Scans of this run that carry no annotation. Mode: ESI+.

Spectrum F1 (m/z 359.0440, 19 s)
Ion at 62.982, int. 7.8
Ion at 132.003, int. 8.8
Ion at 134.019, int. 4.8
Ion at 138.053, int. 4.7
Ion at 146.019, int. 4.9
Ion at 199.991, int. 19.1
Ion at 204.025, int. 12.4
Ion at 255.033, int. 8.4
Ion at 257.049, int. 9.4
Ion at 269.049, int. 57.3
Ion at 287.059, int. 16.0
Ion at 301.039, int. 12.2
Ion at 315.055, int. 4.4
Ion at 359.044, int. 100.0

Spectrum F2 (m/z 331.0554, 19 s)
Ion at 56.965, int. 12.7
Ion at 125.108, int. 5.7
Ion at 142.018, int. 2.8
Ion at 164.023, int. 3.6
Ion at 181.065, int. 7.4
Ion at 199.076, int. 8.3
Ion at 225.055, int. 32.3
Ion at 243.066, int. 19.9
Ion at 251.034, int. 5.8
Ion at 261.076, int. 3.5
Ion at 269.045, int. 17.2
Ion at 287.055, int. 37.1
Ion at 305.066, int. 6.3
Ion at 331.054, int. 100.0

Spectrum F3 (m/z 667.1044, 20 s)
Ion at 251.195, int. 4.1
Ion at 315.080, int. 77.8
Ion at 331.054, int. 28.5
Ion at 353.035, int. 6.2
Ion at 375.015, int. 100.0

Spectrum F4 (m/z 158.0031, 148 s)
Ion at 78.997, int. 26.1
Ion at 97.008, int. 46.3
Ion at 106.992, int. 100.0
Ion at 125.003, int. 99.0

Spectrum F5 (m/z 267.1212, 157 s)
Ion at 86.082, int. 13.9
Ion at 107.087, int. 15.0
Ion at 169.048, int. 25.3
Ion at 197.081, int. 48.5
Ion at 208.061, int. 14.2
Ion at 267.121, int. 100.0

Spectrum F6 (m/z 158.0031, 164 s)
Ion at 78.997, int. 22.9
Ion at 97.008, int. 45.1
Ion at 106.992, int. 100.0
Ion at 125.003, int. 96.9

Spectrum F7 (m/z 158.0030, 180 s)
Ion at 78.997, int. 20.9
Ion at 97.008, int. 42.2
Ion at 106.992, int. 100.0
Ion at 125.003, int. 84.3

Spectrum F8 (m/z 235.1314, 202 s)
Ion at 57.070, int. 5.1
Ion at 92.914, int. 5.7
Ion at 102.055, int. 7.2
Ion at 120.926, int. 6.1
Ion at 179.071, int. 11.2
Ion at 235.131, int. 100.0

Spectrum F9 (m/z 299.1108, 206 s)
Ion at 182.918, int. 11.3
Ion at 198.114, int. 10.9
Ion at 212.130, int. 12.6
Ion at 223.024, int. 10.8
Ion at 228.799, int. 11.8
Ion at 230.779, int. 10.0
Ion at 238.122, int. 13.9
Ion at 239.117, int. 18.0
Ion at 240.126, int. 14.8
Ion at 257.129, int. 19.7
Ion at 271.144, int. 100.0
Ion at 284.115, int. 17.5
Ion at 299.110, int. 48.8

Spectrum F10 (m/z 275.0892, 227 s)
Ion at 79.876, int. 6.1
Ion at 167.045, int. 5.3
Ion at 185.072, int. 20.0
Ion at 275.089, int. 100.0

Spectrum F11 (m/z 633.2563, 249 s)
Ion at 92.016, int. 8.1
Ion at 100.040, int. 6.7
Ion at 162.093, int. 8.5
Ion at 205.097, int. 11.2
Ion at 255.115, int. 12.6
Ion at 257.128, int. 7.7
Ion at 284.118, int. 8.1
Ion at 299.140, int. 100.0
Ion at 336.262, int. 9.0
Ion at 427.149, int. 9.7

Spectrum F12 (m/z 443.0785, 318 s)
Ion at 105.034, int. 100.0
Ion at 150.984, int. 8.3
Ion at 163.076, int. 75.9
Ion at 191.014, int. 4.2
Ion at 235.005, int. 13.6
Ion at 253.016, int. 14.6
Ion at 293.047, int. 9.4
Ion at 311.059, int. 12.9
Ion at 339.031, int. 5.5
Ion at 443.080, int. 4.3

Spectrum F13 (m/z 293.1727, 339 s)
Ion at 99.044, int. 10.8
Ion at 293.172, int. 100.0

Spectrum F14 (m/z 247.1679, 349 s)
Ion at 124.087, int. 100.0
Ion at 208.883, int. 29.6
Ion at 226.894, int. 19.2
Ion at 236.878, int. 4.2
Ion at 247.169, int. 6.4

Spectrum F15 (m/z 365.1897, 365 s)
Ion at 120.061, int. 6.5
Ion at 222.141, int. 6.4
Ion at 279.104, int. 12.6
Ion at 281.121, int. 19.9
Ion at 283.135, int. 26.5
Ion at 299.131, int. 11.1
Ion at 301.146, int. 100.0
Ion at 319.157, int. 41.2

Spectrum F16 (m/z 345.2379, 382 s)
Ion at 62.982, int. 70.4
Ion at 70.065, int. 5.0
Ion at 112.100, int. 41.6
Ion at 123.042, int. 22.9
Ion at 137.057, int. 12.9
Ion at 169.082, int. 4.2
Ion at 197.079, int. 11.1
Ion at 217.027, int. 6.1
Ion at 300.891, int. 5.0
Ion at 302.020, int. 13.2
Ion at 314.720, int. 10.4
Ion at 345.238, int. 100.0

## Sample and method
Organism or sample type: Homo sapiens
Instrument: Q Exactive
Material: plasma
Clinical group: osteoarthritis
Title: 05122022 Osteoarthritis plasma
